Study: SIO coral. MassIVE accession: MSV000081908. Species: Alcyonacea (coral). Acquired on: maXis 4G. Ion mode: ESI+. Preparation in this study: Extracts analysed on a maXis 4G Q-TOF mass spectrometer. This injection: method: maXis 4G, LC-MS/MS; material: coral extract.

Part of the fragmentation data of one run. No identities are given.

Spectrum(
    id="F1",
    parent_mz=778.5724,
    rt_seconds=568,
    peak_mz=[391.281,392.270,392.305,413.265,414.262,764.548,778.575],
    rel_int=[51,13,11,47,11,13,100]
)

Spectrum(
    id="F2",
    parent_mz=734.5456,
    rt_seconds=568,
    peak_mz=[123.116,177.108,184.072,301.169,558.490,730.581,731.494,734.545],
    rel_int=[6,3,4,3,3,6,5,100]
)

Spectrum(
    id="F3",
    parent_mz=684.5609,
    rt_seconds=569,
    peak_mz=[131.086,133.086,177.117,179.174,265.162,309.194,415.252,667.533,668.533,681.451,684.561],
    rel_int=[5,10,8,6,5,5,7,13,12,4,100]
)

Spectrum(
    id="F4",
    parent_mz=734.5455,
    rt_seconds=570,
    peak_mz=[184.085,306.166,322.216,558.491,731.583,734.547],
    rel_int=[12,6,9,8,7,100]
)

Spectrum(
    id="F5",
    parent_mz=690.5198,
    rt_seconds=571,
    peak_mz=[280.284,299.165,331.313,687.567,688.371,690.521],
    rel_int=[4,4,4,3,3,100]
)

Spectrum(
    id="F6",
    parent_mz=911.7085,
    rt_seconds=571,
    peak_mz=[131.086,145.096,159.121,393.352,394.353,395.362,411.366,412.363,462.412,465.337,467.351,468.298,468.353,469.359,485.355,486.362,909.654,911.708],
    rel_int=[7,9,8,22,28,13,8,10,8,9,100,8,32,8,17,16,9,12]
)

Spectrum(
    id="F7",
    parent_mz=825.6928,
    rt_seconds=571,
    peak_mz=[184.074,381.331,382.338,383.339,468.346,593.421,643.473,813.474,821.599,822.603],
    rel_int=[11,100,12,7,3,4,3,5,4,3]
)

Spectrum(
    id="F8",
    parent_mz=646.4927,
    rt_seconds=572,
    peak_mz=[643.538,646.492],
    rel_int=[7,100]
)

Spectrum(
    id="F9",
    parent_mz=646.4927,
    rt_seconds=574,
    peak_mz=[257.070,264.132,474.284,635.172,646.496],
    rel_int=[9,6,7,10,100]
)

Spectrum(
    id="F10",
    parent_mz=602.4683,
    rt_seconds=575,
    peak_mz=[540.234,600.477,602.466],
    rel_int=[9,6,100]
)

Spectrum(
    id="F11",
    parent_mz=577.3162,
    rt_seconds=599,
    peak_mz=[135.084,433.192,434.251,435.253,436.260,447.217,461.231,462.236,507.268,508.280,517.258,518.499,534.267,535.169,535.271,536.273,537.275,577.314],
    rel_int=[8,8,14,11,11,15,13,15,30,12,10,8,14,9,99,44,10,100]
)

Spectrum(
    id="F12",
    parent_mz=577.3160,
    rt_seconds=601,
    peak_mz=[434.244,435.253,436.254,447.216,448.222,461.229,462.234,463.243,463.283,506.225,507.276,508.280,517.260,534.259,535.269,536.272,537.275,577.315],
    rel_int=[6,9,3,8,4,5,3,3,3,5,23,6,3,5,67,34,7,100]
)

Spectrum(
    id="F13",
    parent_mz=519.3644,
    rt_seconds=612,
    peak_mz=[295.118,407.221,503.469,519.361],
    rel_int=[5,5,10,100]
)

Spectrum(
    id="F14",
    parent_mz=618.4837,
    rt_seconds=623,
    peak_mz=[155.100,266.244,339.279,616.494,618.483],
    rel_int=[3,4,3,5,100]
)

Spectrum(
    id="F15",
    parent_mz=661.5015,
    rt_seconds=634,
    peak_mz=[206.119,335.180,659.484,661.500],
    rel_int=[5,19,11,100]
)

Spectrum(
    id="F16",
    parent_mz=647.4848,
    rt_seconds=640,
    peak_mz=[149.139,190.119,203.180,244.137,263.202,276.162,286.132,324.182,349.195,350.192,645.453,647.486],
    rel_int=[8,7,5,7,5,7,9,7,10,11,9,100]
)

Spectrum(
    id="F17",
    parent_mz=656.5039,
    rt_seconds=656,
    peak_mz=[133.065,137.058,151.115,161.058,179.068,189.053,197.080,225.075,226.076,243.084,322.130,355.208,432.233,467.337,468.343,544.358,545.369,546.373],
    rel_int=[17,12,12,22,18,20,28,100,24,23,12,31,16,41,27,15,12,12]
)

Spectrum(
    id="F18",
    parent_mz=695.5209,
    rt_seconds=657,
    peak_mz=[173.129,175.103,183.136,331.261,332.258,352.300,389.267,391.280,392.282,393.292,394.296,692.577,693.460,695.519],
    rel_int=[6,5,7,22,6,7,5,100,28,8,6,6,6,89]
)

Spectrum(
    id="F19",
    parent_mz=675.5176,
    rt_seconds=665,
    peak_mz=[115.085,193.120,246.117,349.199,377.231,447.262,515.379,671.514,672.437,673.511,675.516],
    rel_int=[6,4,7,15,4,4,4,8,8,8,100]
)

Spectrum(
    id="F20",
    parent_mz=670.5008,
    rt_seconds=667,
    peak_mz=[137.058,189.149,202.087,233.181,252.149,277.177,335.130,391.280,446.254,558.379,559.381,589.485,590.500,603.499,604.506,635.513,668.586,670.498],
    rel_int=[10,9,8,6,9,10,8,6,25,39,11,19,8,10,7,10,16,100]
)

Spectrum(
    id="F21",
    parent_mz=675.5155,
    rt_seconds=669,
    peak_mz=[146.095,152.040,167.138,190.141,349.197,349.257,350.198,363.207,560.373,605.500,637.518,672.453,672.515,673.499,675.516],
    rel_int=[1,1,1,1,10,1,1,1,1,1,1,1,1,1,100]
)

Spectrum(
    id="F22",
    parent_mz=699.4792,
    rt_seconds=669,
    peak_mz=[195.063,262.179,277.205,371.101,527.406,528.413,531.373,613.441,614.446,615.435,695.913,696.462,697.457,697.534,699.478],
    rel_int=[6,6,5,4,9,8,5,27,12,5,5,4,5,7,100]
)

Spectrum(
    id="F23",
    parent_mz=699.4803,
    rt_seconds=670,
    peak_mz=[119.084,124.052,244.159,301.246,374.240,396.291,527.400,613.444,614.445,697.381,697.480,697.562,699.481],
    rel_int=[6,7,6,6,6,4,26,39,20,6,4,6,100]
)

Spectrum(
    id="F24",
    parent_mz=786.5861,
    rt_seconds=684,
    peak_mz=[207.100,251.094,261.075,279.088,280.087,297.098,353.154,500.398,562.323,565.287,595.422,617.397,673.445,674.474,677.423,678.426,729.528,786.586],
    rel_int=[85,44,40,100,33,65,28,29,31,31,54,59,27,37,44,47,53,65]
)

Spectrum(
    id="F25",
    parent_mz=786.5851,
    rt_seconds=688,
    peak_mz=[165.090,207.099,233.080,235.096,251.091,261.074,279.085,280.090,297.097,353.160,465.289,595.421,596.420,617.393,674.465,729.529,730.536,786.587],
    rel_int=[25,40,64,30,59,40,100,30,66,50,30,29,32,28,40,31,25,78]
)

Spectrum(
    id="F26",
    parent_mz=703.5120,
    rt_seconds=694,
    peak_mz=[187.073,225.081,253.067,255.080,304.155,310.131,315.198,322.162,367.140,479.262,480.279,591.385,592.391,636.556,637.558,684.537,685.612,703.512],
    rel_int=[5,4,7,5,9,8,5,5,6,15,4,28,17,7,6,4,5,100]
)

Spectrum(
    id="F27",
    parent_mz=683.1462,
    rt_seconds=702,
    peak_mz=[149.061,233.176,380.355,383.138,401.267,439.211,443.789,495.204,495.264,496.261,551.327,552.330,554.338,607.385,608.406,663.357,663.456,664.456],
    rel_int=[17,26,12,16,19,15,16,15,74,15,46,29,13,59,25,21,100,25]
)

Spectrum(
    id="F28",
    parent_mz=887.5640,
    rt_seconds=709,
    peak_mz=[515.242,516.239,531.236,532.237,548.238,549.245,550.249,559.232,560.235,591.258,592.263,593.260,608.257,609.269,610.268,611.267,870.559,887.562],
    rel_int=[8,7,30,11,16,26,15,33,7,100,38,11,11,56,23,8,9,48]
)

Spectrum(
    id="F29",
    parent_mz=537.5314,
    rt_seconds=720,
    peak_mz=[254.285,281.291,282.240,282.279,283.280,284.285,299.303,463.502,492.510,537.533],
    rel_int=[7,22,17,100,25,11,19,6,5,53]
)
